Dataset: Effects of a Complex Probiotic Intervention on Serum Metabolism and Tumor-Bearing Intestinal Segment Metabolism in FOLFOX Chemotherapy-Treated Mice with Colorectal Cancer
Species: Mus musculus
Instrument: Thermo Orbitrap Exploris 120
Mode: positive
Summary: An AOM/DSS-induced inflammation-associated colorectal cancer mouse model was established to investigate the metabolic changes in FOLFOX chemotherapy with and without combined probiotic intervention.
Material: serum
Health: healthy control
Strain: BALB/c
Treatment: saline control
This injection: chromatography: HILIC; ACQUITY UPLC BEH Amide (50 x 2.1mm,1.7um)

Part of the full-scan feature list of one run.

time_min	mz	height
2.07	137.107	1.6e5
2.07	628.500	1.5e5
2.07	157.076	1.5e5
2.07	114.055	1.3e5
2.07	438.299	1.3e5
2.07	164.082	1.2e5
2.07	125.107	9.4e4
2.08	584.335	2.1e6
2.08	169.076	1.5e6
2.08	128.082	1.1e6
2.08	452.313	8.5e5
2.08	462.335	6.8e5
2.08	86.096	6.8e5
2.08	203.081	5.5e5
2.08	658.287	3.7e5
2.08	196.080	2.1e5
2.08	554.418	1.6e5
2.08	102.055	1.4e5
2.08	170.012	1.3e5
2.08	139.123	1.3e5
2.08	147.055	1.2e5
2.08	96.922	9.6e4
2.09	440.314	2.6e6
2.09	240.102	2.6e6
2.09	118.032	1.3e6
2.09	386.290	1.3e6
2.09	114.066	6.5e5
2.09	130.065	5.4e5
2.09	97.076	4.0e5
2.09	177.066	3.2e5
2.09	191.081	2.6e5
2.09	476.310	2.3e5
2.09	462.297	2.3e5
2.09	155.118	2.0e5
2.09	228.196	1.7e5
2.09	186.066	1.7e5
2.09	161.071	1.7e5
2.09	189.066	1.5e5
2.09	199.180	1.4e5
2.09	385.342	9.8e4
2.09	139.915	9.8e4
2.09	115.087	9.3e4
2.09	191.118	8.1e4
2.11	297.145	1.4e6
2.11	332.218	1.3e6
2.11	388.306	9.5e5
2.11	552.403	9.2e5
2.11	583.255	8.8e5
2.11	274.274	4.9e5
2.11	352.151	4.4e5
2.11	122.071	4.2e5
2.11	149.023	3.6e5
2.11	84.044	2.9e5
2.11	370.174	2.9e5
2.11	172.087	2.7e5
2.11	99.055	2.6e5
2.11	189.113	2.4e5
2.11	101.071	2.4e5
2.11	354.200	2.3e5
2.11	162.066	2.2e5
2.11	188.082	2.1e5
2.11	248.132	1.9e5
2.11	356.243	1.5e5
2.11	308.139	1.4e5
2.11	205.086	1.1e5
2.11	212.092	1.0e5
2.11	113.046	9.0e4
2.11	88.051	8.3e4
2.11	178.071	7.9e4
2.12	125.071	1.0e6
2.12	384.275	8.6e5
2.12	534.319	6.4e5
2.12	286.201	3.6e5
2.12	498.320	2.3e5
2.12	598.291	2.3e5
2.12	716.436	2.0e5
2.12	149.071	1.7e5
2.12	342.202	1.5e5
2.12	576.330	1.4e5
2.12	141.102	7.4e4
2.12	120.028	6.9e4
2.12	267.133	6.2e4
2.12	227.162	6.1e4
2.12	260.212	6.0e4
2.13	279.134	2.9e6
2.13	319.127	1.3e6
2.13	335.101	9.3e5
2.13	180.065	7.5e5
2.13	549.320	2.8e5
2.13	158.129	2.2e5
2.13	554.382	2.0e5
2.13	206.117	1.9e5
2.13	121.065	1.1e5
2.13	276.098	9.0e4
2.13	195.123	7.4e4
2.14	512.371	1.4e6
2.14	258.108	5.1e5
2.14	279.159	4.2e5
2.14	126.066	3.4e5
2.14	536.371	3.3e5
2.14	273.181	1.5e5
2.14	205.097	1.1e5
2.14	118.068	1.1e5
2.14	296.065	8.6e4
2.14	174.128	8.2e4
2.14	127.087	7.7e4
2.14	282.222	6.3e4
2.15	562.350	1.2e6
2.15	578.322	6.0e5
2.15	510.320	3.0e5
2.15	186.112	2.7e5
2.15	550.317	2.0e5
2.15	738.449	1.6e5
2.16	500.278	4.0e5
2.16	344.243	1.1e5
2.16	532.337	1.1e5
2.16	299.118	1.0e5
2.16	233.092	7.8e4
2.17	160.133	2.1e6
2.17	526.351	5.9e5
2.17	273.048	1.9e5
2.17	274.201	1.8e5
2.17	216.113	1.7e5
2.17	166.038	1.5e5
2.17	199.087	1.4e5
2.17	257.074	1.2e5
2.17	168.065	9.1e4
2.19	333.171	7.6e5
2.19	316.145	5.9e5
2.19	360.275	4.9e5
2.19	150.064	4.5e5
2.19	358.259	4.0e5
2.19	508.340	3.4e5
2.19	135.092	2.0e5
2.19	139.048	9.7e4
2.19	101.107	8.4e4
2.19	187.087	5.9e4
2.20	534.318	8.9e5
2.20	550.291	4.7e5
2.20	99.092	3.3e5
2.20	760.462	1.4e5
2.20	426.322	1.1e5
2.20	224.074	1.0e5
2.20	146.092	7.2e4
2.20	200.997	5.8e4
2.21	538.351	7.7e5
2.21	372.275	1.0e5
2.21	259.116	9.6e4
2.22	498.320	1.5e6
2.22	158.027	1.4e5
2.22	237.149	1.4e5
2.22	782.475	1.0e5
2.22	113.107	6.1e4
2.22	509.204	5.9e4
2.23	146.027	2.1e6
2.23	536.335	1.1e6
2.23	185.071	6.8e5
2.23	202.098	6.0e5
2.23	180.102	1.6e5
2.23	204.077	1.4e5
2.23	376.143	1.1e5
2.23	121.032	7.9e4
2.23	100.022	7.9e4
2.23	588.294	6.0e4
2.25	554.419	4.7e5
2.25	205.097	4.5e5
2.25	97.040	4.4e5
2.25	578.346	1.5e5
2.25	340.137	1.4e5
2.25	527.661	1.0e5
2.25	88.112	7.5e4
2.25	134.118	6.9e4
2.26	108.056	2.4e6
2.26	112.050	1.9e6
2.26	131.081	7.9e5
2.26	330.228	4.8e5
2.26	255.080	2.5e5
2.26	181.109	1.2e5
2.26	195.113	9.7e4
2.26	542.339	7.5e4
2.27	244.093	2.3e6
2.27	487.179	1.1e6
2.27	130.097	9.2e5
2.27	266.075	7.6e5
2.27	282.049	6.3e5
2.27	81.045	2.9e5
2.27	538.387	2.3e5
2.27	172.097	1.6e5
2.27	114.128	1.1e5
2.27	557.012	9.7e4
2.27	272.186	8.6e4
2.27	571.688	6.9e4
2.27	213.123	6.6e4
2.28	194.037	1.6e6
2.28	144.066	8.5e5
2.28	211.063	5.7e5
2.28	196.034	5.4e5
2.28	220.137	2.6e5
2.28	552.330	2.4e5
2.28	120.056	2.3e5
2.28	206.118	1.6e5
2.28	267.059	1.1e5
2.28	160.087	6.2e4
2.29	402.285	1.0e6
2.29	400.270	4.6e5
2.29	152.071	2.1e5
2.29	102.066	2.1e5
2.29	150.077	1.1e5
2.29	804.488	6.3e4
2.29	181.097	6.0e4
2.31	332.243	5.9e5
2.31	158.118	9.6e4
2.31	412.306	7.8e4
2.32	175.063	4.9e5
2.32	143.082	2.6e5
2.32	294.171	9.0e4
2.33	236.165	5.2e5
2.33	258.109	2.9e5
2.33	398.254	1.8e5
2.35	70.029	6.4e5
2.35	87.092	3.3e5
2.35	359.150	1.7e5
2.35	845.674	1.5e5
2.35	216.077	1.4e5
2.35	292.950	8.4e4
2.35	250.038	7.0e4
2.35	276.976	6.7e4
2.36	129.102	5.4e5
2.36	151.087	2.1e5
2.36	119.064	1.2e5
2.36	108.048	1.2e5
2.36	197.128	7.6e4
2.36	235.108	6.9e4
2.37	316.212	2.9e5
2.37	817.644	1.7e5
2.37	234.070	1.4e5
2.37	139.098	1.2e5
2.37	88.087	1.0e5
2.37	176.082	8.0e4
2.37	156.102	7.3e4
2.39	130.098	1.4e6
2.39	448.210	2.9e5
2.39	112.087	2.8e5
2.39	258.170	2.4e5
2.39	153.063	2.1e5
2.39	688.347	1.4e5
2.39	174.112	9.4e4
2.39	260.053	7.6e4
2.39	412.267	6.3e4
2.40	280.154	1.7e6
2.40	99.092	3.2e5
2.40	664.347	2.7e5
2.40	248.103	1.5e5
2.40	244.079	1.5e5
2.41	176.147	3.4e5
2.41	366.228	2.7e5
2.41	789.613	1.6e5
2.41	642.361	1.3e5
2.41	154.061	9.0e4
2.41	188.091	7.9e4
2.41	169.170	6.4e4
2.41	223.118	6.3e4
2.41	169.037	6.1e4
2.42	640.346	3.8e5
2.42	87.055	2.7e5
2.42	144.113	2.5e5
2.42	174.068	2.2e5
2.42	158.154	1.7e5
2.42	245.099	1.6e5
2.42	203.093	1.5e5
2.42	204.089	1.3e5
2.42	171.055	1.1e5
2.42	187.097	9.5e4
2.44	175.087	2.5e6
2.44	192.113	2.1e6
2.44	172.063	1.6e6
2.44	191.095	5.0e5
2.44	155.060	3.7e5
2.44	616.346	2.0e5
2.44	330.228	1.8e5
2.44	388.216	1.7e5
2.44	326.146	1.7e5
2.44	146.060	1.7e5
2.44	156.068	1.4e5
2.44	140.082	1.2e5
2.44	155.129	8.0e4
2.44	118.065	7.5e4
2.44	495.297	6.1e4
2.44	110.060	5.9e4
2.45	374.254	1.3e6
2.45	319.165	1.0e6
2.45	83.060	9.0e5
2.45	146.118	5.5e5
2.45	345.135	3.3e5
2.45	263.176	2.0e5
2.45	238.093	1.9e5
2.45	100.112	1.5e5
2.45	104.992	1.2e5
2.45	179.118	1.2e5
2.45	160.097	8.9e4
2.46	347.150	2.7e6
2.46	603.294	2.3e6
2.46	638.331	2.0e6
2.46	643.286	1.2e6
2.46	184.073	3.4e5
2.46	263.103	3.0e5
2.46	386.200	1.8e5
2.46	288.253	1.7e5
2.46	185.092	1.3e5
2.46	285.084	1.3e5
2.46	362.161	1.1e5
2.46	94.065	9.6e4
2.46	344.151	7.0e4
2.46	478.198	7.0e4
2.46	168.102	6.9e4
2.47	304.212	8.9e5
2.47	266.139	6.4e5
2.47	363.291	2.4e5
2.47	204.123	2.3e5
2.47	477.275	2.3e5
2.47	341.305	2.0e5
2.47	259.069	1.7e5
2.47	138.077	6.9e4
2.48	301.212	5.0e5
2.48	372.238	3.6e5
2.48	144.102	2.5e5
2.48	170.129	1.3e5
2.48	250.119	8.5e4
2.48	203.022	6.5e4
2.48	412.210	6.0e4
2.48	141.139	5.8e4
2.50	337.274	9.8e5
2.50	597.304	7.4e5
2.50	431.098	2.1e5
2.50	144.982	1.8e5
2.50	82.053	6.8e4
2.51	187.048	1.3e5
2.51	311.208	7.4e4
2.51	493.281	6.9e4
2.52	132.102	2.1e6
2.52	344.140	2.0e5
2.52	142.086	1.3e5
2.52	300.181	1.1e5
2.52	280.164	1.0e5
2.52	126.103	6.2e4
2.53	70.065	2.4e6
2.53	191.085	2.3e6
2.53	227.086	1.7e6
2.53	113.071	1.4e6
2.53	243.060	1.3e6
2.53	627.294	9.5e5
2.53	645.302	6.7e5
2.53	662.331	5.0e5
2.53	165.066	4.9e5
2.53	218.092	4.6e5
2.53	110.071	4.1e5
2.53	122.081	3.9e5
2.53	129.066	3.9e5
2.53	384.184	3.6e5
2.53	98.071	3.4e5
2.53	163.050	3.2e5
2.53	89.071	2.8e5
2.53	193.097	2.7e5
2.53	169.061	2.3e5
2.53	130.050	2.0e5
2.53	667.286	2.0e5
2.53	273.181	1.5e5
2.53	216.123	1.3e5
2.53	148.039	1.2e5
2.53	235.071	1.0e5
2.53	139.061	1.0e5
2.53	580.356	9.9e4
2.53	232.118	9.7e4
2.53	236.103	9.3e4
2.53	349.166	9.2e4
2.53	184.108	9.1e4
2.53	183.113	8.4e4
2.53	106.086	8.2e4
2.53	271.104	8.0e4
2.53	141.077	7.8e4
2.53	170.092	7.2e4
2.53	207.076	7.0e4
2.53	211.119	6.6e4
2.53	188.128	6.0e4
2.53	117.102	6.0e4
2.53	232.108	5.9e4
2.53	198.113	5.8e4
2.55	220.108	3.1e6
2.55	659.259	2.6e6
2.55	361.274	2.2e6
2.55	583.325	1.9e6
2.55	237.098	1.4e6
2.55	563.337	1.1e6
2.55	203.082	7.9e5
2.55	585.283	7.2e5
2.55	665.269	6.0e5
2.55	681.242	6.0e5
2.55	244.154	5.3e5
2.55	302.196	4.9e5
2.55	256.097	3.7e5
